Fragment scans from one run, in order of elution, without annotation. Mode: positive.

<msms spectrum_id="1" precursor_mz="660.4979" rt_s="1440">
<mz>338.2365 337.2350 320.2305 319.2285 308.2610 307.2647 305.2362 303.2401 302.2278 301.2154 293.2126 291.2288 283.2053 279.1986 261.1867 251.1974 159.1177 143.1043</mz>
<intensity>27 100 18 56 8 21 13 11 11 35 8 19 12 17 17 25 8 8</intensity>
</msms>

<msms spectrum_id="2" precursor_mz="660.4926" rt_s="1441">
<mz>338.2437 337.2388 335.2187 320.2252 319.2266 307.2593 305.2499 302.2202 301.2184 293.2057 291.2241 279.2016 275.1912 261.1855 252.1989 251.1980 233.1823 127.1122</mz>
<intensity>18 100 7 23 63 39 10 10 43 12 14 15 8 16 7 22 10 7</intensity>
</msms>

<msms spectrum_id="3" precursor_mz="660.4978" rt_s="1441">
<mz>338.2429 337.2350 320.2280 319.2272 308.2643 307.2588 304.2180 303.2204 302.2189 301.2158 293.2108 291.2296 279.1967 275.1989 271.2434 261.1880 252.1983 251.1993</mz>
<intensity>29 100 19 68 13 32 10 13 14 48 19 16 17 12 9 22 10 28</intensity>
</msms>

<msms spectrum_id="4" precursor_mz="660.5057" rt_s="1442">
<mz>338.2417 337.2388 321.2322 320.2267 319.2269 308.2700 307.2639 301.2151 293.2076 291.2326 283.2046 279.2209 273.2236 262.1812 261.1843 252.2045 251.2025 159.1143</mz>
<intensity>25 100 8 10 73 10 39 34 8 14 8 13 14 8 22 9 21 8</intensity>
</msms>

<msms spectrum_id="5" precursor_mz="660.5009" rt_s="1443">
<mz>338.2441 337.2357 320.2320 319.2254 307.2621 303.2267 301.2104 293.2251 291.2357 279.2336 279.1890 275.2365 275.1992 273.2211 261.1865 252.2046 251.2020 143.1032</mz>
<intensity>24 100 16 79 43 7 28 9 12 9 19 8 9 13 11 8 31 8</intensity>
</msms>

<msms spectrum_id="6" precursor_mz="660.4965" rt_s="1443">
<mz>338.2389 337.2369 321.2354 320.2286 319.2236 308.2687 307.2586 305.2461 303.2482 301.2116 293.2342 291.2274 279.1945 275.1996 273.2227 261.1841 251.1973 249.2001</mz>
<intensity>32 100 6 16 69 7 30 6 6 33 6 15 9 9 7 15 25 7</intensity>
</msms>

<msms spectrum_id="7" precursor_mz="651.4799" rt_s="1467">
<mz>649.4676 615.4993 612.3943 361.2332 347.2600 203.1697 159.1400 81.0729</mz>
<intensity>100 26 32 59 42 27 26 28</intensity>
</msms>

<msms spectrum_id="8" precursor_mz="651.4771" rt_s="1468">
<mz>649.4863 649.4294 331.1335 330.2673 285.2353</mz>
<intensity>100 73 64 52 82</intensity>
</msms>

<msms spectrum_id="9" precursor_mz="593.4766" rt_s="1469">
<mz>575.4729 305.2493 303.2306 287.2368 285.2197 273.2598 269.2207 257.2242 217.1929 163.1502 161.1325 159.1163 149.1318 135.1154 135.0822 119.0864 109.1016 81.0702</mz>
<intensity>44 43 97 71 34 38 29 34 27 69 37 62 100 28 43 41 38 35</intensity>
</msms>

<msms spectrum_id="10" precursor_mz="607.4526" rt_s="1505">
<mz>305.2527 304.2383 303.2329 291.2602 291.2211 285.2225 269.2309 267.2047 203.1837 190.1649 189.1673 171.1957 171.1380 161.1375 149.1344 147.1211 133.1015 95.0769</mz>
<intensity>29 26 100 8 8 12 7 8 6 7 11 6 12 6 10 6 14 7</intensity>
</msms>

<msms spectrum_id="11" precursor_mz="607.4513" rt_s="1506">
<mz>305.2495 304.2267 303.2314 287.2257 286.2550 286.2168 285.2176 267.2156 249.1834 189.1671 187.1555 163.1456 153.1284 133.1008 121.1013 119.0847 109.1008 105.0734</mz>
<intensity>25 20 100 7 6 8 27 8 6 19 9 8 7 20 9 8 7 7</intensity>
</msms>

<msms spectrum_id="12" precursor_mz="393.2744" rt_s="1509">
<mz>378.2541 377.2650 376.3569 376.2573 292.1870</mz>
<intensity>5 41 13 100 5</intensity>
</msms>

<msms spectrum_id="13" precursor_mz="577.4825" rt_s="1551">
<mz>289.2496 285.2214 273.2617 271.2387 189.1662 187.1488 177.1589 173.1329 163.1484 159.1160 149.1312 145.1006 135.1175 133.1039 121.1012 109.1002 95.0852 81.0698</mz>
<intensity>31 41 25 59 28 37 26 35 60 100 91 26 34 28 26 47 59 41</intensity>
</msms>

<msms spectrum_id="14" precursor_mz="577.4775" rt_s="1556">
<mz>301.2224 285.2272 273.2552 271.2444 187.1476 163.1493 160.1197 159.1156 151.1478 149.1354 145.1037 143.1065 125.0955 123.1164 119.0858 111.1181 109.1040 95.0891</mz>
<intensity>29 31 36 53 58 100 26 95 29 56 29 34 24 24 26 29 29 26</intensity>
</msms>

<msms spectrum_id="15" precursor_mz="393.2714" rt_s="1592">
<mz>378.3716 378.2672 377.2657 376.2571 302.1725 292.1915</mz>
<intensity>6 4 30 100 4 6</intensity>
</msms>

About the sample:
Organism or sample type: Eremophila margarethae
MS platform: micrOTOF-Q II
Preparation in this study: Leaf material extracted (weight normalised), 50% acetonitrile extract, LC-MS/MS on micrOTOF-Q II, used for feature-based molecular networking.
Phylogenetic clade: h10
Material: leaf extract
Setting: eremean
Study: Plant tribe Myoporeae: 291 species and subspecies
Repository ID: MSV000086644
